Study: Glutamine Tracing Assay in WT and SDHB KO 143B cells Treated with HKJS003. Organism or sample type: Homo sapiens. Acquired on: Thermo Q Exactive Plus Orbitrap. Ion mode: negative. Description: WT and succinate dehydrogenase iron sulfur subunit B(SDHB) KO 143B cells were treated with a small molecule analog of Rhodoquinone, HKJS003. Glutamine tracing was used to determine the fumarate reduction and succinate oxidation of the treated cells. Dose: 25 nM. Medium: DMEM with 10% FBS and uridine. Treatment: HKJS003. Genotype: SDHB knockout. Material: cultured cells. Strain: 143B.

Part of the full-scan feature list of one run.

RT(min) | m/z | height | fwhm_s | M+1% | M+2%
12.33 | 160.892 | 5.2e4 | 7 | - | -
12.35 | 117.019 | 1.5e5 | 7 | - | -
12.35 | 146.965 | 7.2e4 | 17 | - | -
12.35 | 136.039 | 5.4e4 | 20 | - | -
12.35 | 230.076 | 5.3e4 | 10 | - | -
12.38 | 265.057 | 2.1e5 | 17 | 6 | -
12.38 | 185.090 | 1.4e5 | 17 | - | -
12.38 | 115.920 | 9.7e4 | 14 | - | -
12.38 | 313.186 | 9.7e4 | 14 | 12 | -
12.38 | 136.990 | 7.0e4 | 38 | - | -
12.38 | 287.039 | 6.6e4 | 12 | - | -
12.38 | 203.088 | 6.1e4 | 12 | - | -
12.38 | 95.060 | 5.5e4 | 13 | - | -
12.38 | 116.042 | 5.3e4 | 14 | - | -
12.40 | 319.064 | 6.9e4 | 12 | - | -
12.42 | 182.056 | 7.0e4 | 10 | - | -
12.42 | 221.068 | 5.9e4 | 16 | - | -
12.42 | 164.065 | 5.0e4 | 16 | - | -
12.45 | 168.041 | 5.9e4 | 9 | - | -
12.47 | 330.097 | 8.1e4 | 12 | - | -
12.47 | 199.133 | 7.6e4 | 46 | - | -
12.50 | 324.077 | 2.2e5 | 10 | - | -
12.50 | 216.051 | 2.0e5 | 13 | - | -
12.50 | 159.527 | 1.4e5 | 12 | - | -
12.50 | 312.079 | 1.3e5 | 9 | 28 | -
12.50 | 331.093 | 1.0e5 | 9 | - | -
12.50 | 328.082 | 1.0e5 | 10 | - | -
12.50 | 245.068 | 7.9e4 | 10 | - | -
12.50 | 284.042 | 6.8e4 | 10 | 12 | -
12.50 | 425.005 | 6.8e4 | 9 | - | -
12.50 | 150.001 | 5.2e4 | 29 | - | -
12.50 | 243.062 | 5.0e4 | 13 | - | -
12.50 | 307.069 | 2.9e5 | 10 | 14 | 7
12.50 | 330.088 | 2.8e5 | 10 | - | -
12.50 | 328.090 | 1.4e5 | 10 | - | -
12.50 | 445.942 | 8.5e4 | 13 | - | -
12.50 | 444.943 | 8.0e4 | 13 | - | -
12.50 | 663.116 | 6.9e4 | 10 | 32 | -
12.50 | 305.063 | 6.8e4 | 10 | - | -
12.50 | 310.079 | 6.8e4 | 10 | - | -
